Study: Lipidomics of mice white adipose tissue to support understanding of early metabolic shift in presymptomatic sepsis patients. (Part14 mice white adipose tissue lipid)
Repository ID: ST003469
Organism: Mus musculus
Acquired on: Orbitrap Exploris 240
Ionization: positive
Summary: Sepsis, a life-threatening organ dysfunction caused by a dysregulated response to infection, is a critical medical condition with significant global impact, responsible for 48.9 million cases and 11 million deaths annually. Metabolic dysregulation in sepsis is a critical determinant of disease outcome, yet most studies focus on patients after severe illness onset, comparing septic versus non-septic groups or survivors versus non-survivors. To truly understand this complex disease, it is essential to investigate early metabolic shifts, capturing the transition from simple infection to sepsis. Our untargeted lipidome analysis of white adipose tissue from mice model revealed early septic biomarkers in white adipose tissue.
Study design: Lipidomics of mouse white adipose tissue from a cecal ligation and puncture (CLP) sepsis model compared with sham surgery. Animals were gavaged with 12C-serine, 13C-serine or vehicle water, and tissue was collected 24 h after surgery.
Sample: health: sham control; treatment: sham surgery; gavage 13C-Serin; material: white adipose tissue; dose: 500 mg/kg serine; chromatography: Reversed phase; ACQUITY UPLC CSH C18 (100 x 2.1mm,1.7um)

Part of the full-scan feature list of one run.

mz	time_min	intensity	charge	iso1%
201.112	5.31	3.0e6	1	9
463.339	5.31	1.9e6	1	27
237.185	5.31	1.8e6	1	17
492.441	5.31	1.6e6	1	36
240.269	5.31	1.2e6	1	17
479.313	5.31	1.1e6	1	30
508.472	5.32	5.7e6	1	38
487.355	5.32	3.3e6	1	43
458.384	5.32	8.7e5	-	-
498.416	5.33	2.9e6	1	29
819.242	5.33	1.2e6	1	77
503.371	5.33	1.1e6	1	26
379.321	5.33	8.2e5	-	-
663.515	5.33	8.0e5	1	34
783.110	5.34	2.4e6	1	60
767.135	5.34	1.6e6	1	74
818.241	5.34	1.3e6	-	-
745.154	5.34	8.3e5	1	76
790.212	5.35	5.8e6	1	73
380.331	5.35	5.4e6	1	35
804.226	5.35	2.1e6	1	75
766.538	5.35	1.7e6	1	47
702.506	5.35	1.0e6	1	72
526.448	5.35	8.7e5	1	35
452.410	5.36	2.4e6	1	27
462.147	5.36	1.6e6	1	43
435.384	5.36	1.1e6	1	34
480.441	5.36	1.0e6	-	-
701.559	5.37	2.0e6	1	45
445.120	5.37	1.3e6	-	-
612.200	5.37	8.6e5	1	50
644.491	5.38	1.0e6	-	-
674.510	5.38	9.6e5	1	45
650.509	5.38	8.7e5	1	48
716.522	5.39	3.9e6	1	44
926.576	5.39	1.4e6	1	61
229.143	5.39	1.1e6	-	-
484.401	5.39	9.4e5	1	33
489.355	5.39	8.4e5	1	31
644.464	5.42	3.0e6	1	42
705.556	5.42	8.2e5	-	-
826.538	5.43	1.1e6	1	53
612.521	5.44	9.7e5	1	50
593.157	5.45	6.5e6	1	54
724.528	5.45	4.7e6	1	45
355.070	5.45	1.8e6	1	26
626.536	5.45	1.6e6	1	47
570.474	5.45	1.5e6	1	39
968.260	5.45	1.0e6	1	79
698.274	5.46	4.7e6	1	64
912.197	5.46	4.3e6	1	85
712.291	5.46	1.4e6	1	62
940.230	5.46	9.5e5	1	92
500.467	5.47	6.1e6	1	34
706.481	5.47	5.5e6	1	49
522.449	5.47	1.4e6	1	35
611.365	5.47	1.1e6	1	47
648.520	5.47	1.0e6	1	51
684.454	5.48	1.9e6	1	41
677.474	5.49	1.2e6	1	32
672.520	5.50	1.8e6	1	40
716.229	5.50	1.5e6	1	61
594.473	5.50	8.7e5	-	-
620.489	5.51	9.0e5	1	45
559.433	5.51	8.1e5	1	41
383.331	5.53	8.2e5	1	33
688.527	5.54	2.7e6	1	44
449.399	5.54	1.4e6	1	33
427.378	5.54	1.3e6	1	30
592.458	5.55	7.9e5	1	42
609.449	5.56	4.1e6	1	42
632.525	5.56	3.3e6	1	33
411.383	5.56	2.1e6	1	31
625.422	5.56	1.1e6	1	47
587.467	5.56	8.1e5	1	42
361.274	5.57	2.5e6	1	27
660.556	5.57	2.5e6	1	48
646.542	5.57	1.2e6	1	48
475.415	5.57	1.1e6	1	29
790.212	5.58	3.0e6	1	74
881.515	5.58	2.5e6	1	57
818.242	5.58	2.3e6	1	77
517.903	5.58	1.8e6	2	63
512.468	5.58	8.6e5	-	-
599.504	5.59	6.4e6	1	38
494.457	5.59	2.0e6	1	30
814.596	5.59	1.8e6	1	53
897.481	5.59	1.6e6	1	42
745.154	5.59	1.6e6	1	67
572.488	5.59	1.5e6	1	40
804.226	5.59	1.4e6	1	73
807.566	5.59	8.3e5	-	-
783.110	5.59	7.7e5	1	74
767.135	5.59	7.6e5	1	76
554.442	5.60	6.0e6	1	35
714.541	5.60	2.3e6	1	43
738.565	5.60	1.8e6	1	52
776.560	5.60	1.1e6	1	48
559.397	5.60	8.2e5	1	43
207.174	5.60	7.6e5	-	-
606.450	5.61	1.1e6	1	36
311.258	5.61	7.6e5	-	-
459.381	5.62	1.1e6	1	27
423.383	5.62	8.9e5	1	34
425.399	5.63	1.6e6	-	-
698.536	5.66	3.1e6	1	41
488.431	5.66	1.2e6	1	29
691.434	5.66	8.2e5	1	50
341.305	5.67	5.0e6	1	20
726.569	5.67	4.4e6	1	49
465.355	5.67	2.7e6	1	31
383.352	5.67	2.6e6	1	25
443.373	5.67	2.3e6	1	32
675.460	5.67	1.9e6	1	40
481.329	5.67	1.2e6	1	28
201.112	5.67	9.7e5	-	-
299.222	5.67	7.8e5	-	-
211.206	5.68	2.5e6	1	14
570.474	5.68	2.1e6	1	50
752.520	5.68	2.1e6	1	47
716.464	5.68	1.7e6	1	45
460.400	5.68	1.5e6	1	31
471.381	5.68	8.4e5	1	39
466.426	5.69	2.9e6	1	34
1387.954	5.69	1.3e6	1	79
485.397	5.69	9.9e5	-	-
752.581	5.69	9.6e5	1	46
480.441	5.70	6.8e6	1	35
912.197	5.70	6.3e6	1	78
508.473	5.70	2.2e6	1	46
968.260	5.70	2.1e6	1	89
701.561	5.70	1.9e6	1	49
677.561	5.70	1.6e6	1	61
940.228	5.70	1.5e6	1	89
618.449	5.70	1.2e6	1	46
734.498	5.70	1.1e6	1	45
644.465	5.71	4.7e6	1	37
536.504	5.71	2.5e6	1	41
463.415	5.71	1.3e6	1	39
522.488	5.71	1.3e6	1	47
642.508	5.71	1.3e6	1	42
612.200	5.71	1.1e6	1	54
706.535	5.72	2.0e6	1	39
486.416	5.72	1.5e6	1	43
676.525	5.72	1.2e6	-	-
367.321	5.72	1.0e6	1	27
506.457	5.72	8.0e5	1	31
700.527	5.73	1.8e6	1	37
743.572	5.73	1.7e6	1	55
808.585	5.73	1.3e6	1	42
381.336	5.73	1.3e6	-	-
492.441	5.73	1.1e6	1	34
469.389	5.73	9.6e5	1	38
656.465	5.73	9.6e5	1	52
674.511	5.73	9.1e5	-	-
662.511	5.73	8.8e5	-	-
625.519	5.74	5.9e6	1	46
852.558	5.74	3.3e6	1	51
818.570	5.74	1.7e6	1	51
638.535	5.74	1.7e6	1	44
792.553	5.74	1.4e6	1	48
411.383	5.74	1.3e6	1	38
923.498	5.74	8.8e5	1	59
726.539	5.74	8.7e5	-	-
479.446	5.74	8.0e5	-	-
928.590	5.74	7.9e5	1	54
856.585	5.75	5.7e6	1	55
907.531	5.75	1.6e6	1	54
698.499	5.75	1.3e6	1	46
835.534	5.75	1.0e6	1	37
762.506	5.77	4.8e6	1	55
720.496	5.77	2.9e6	1	50
608.489	5.77	1.7e6	1	48
664.551	5.77	9.7e5	1	49
572.489	5.77	7.8e5	1	43
712.527	5.78	6.6e6	1	40
742.245	5.78	6.5e6	1	67
670.479	5.78	3.5e6	1	49
812.523	5.78	1.2e6	1	48
714.214	5.78	1.0e6	1	62
203.086	5.78	7.7e5	-	-
325.237	5.78	7.6e5	-	-
596.489	5.79	5.9e6	1	39
610.504	5.79	4.7e6	1	39
802.536	5.79	3.2e6	1	46
750.543	5.79	1.8e6	1	51
636.521	5.79	1.2e6	1	39
594.473	5.79	1.1e6	1	41
818.512	5.79	8.4e5	-	-
575.371	5.80	5.3e6	1	37
784.524	5.80	1.5e6	1	48
692.522	5.80	1.5e6	1	51
836.199	5.81	4.4e6	1	75
632.465	5.82	9.3e5	1	38
708.554	5.84	2.1e6	1	38
732.497	5.85	1.4e6	1	39
940.228	5.87	2.3e6	1	84
442.426	5.87	9.4e5	1	29
480.441	5.88	4.6e6	1	33
968.260	5.88	4.1e6	1	87
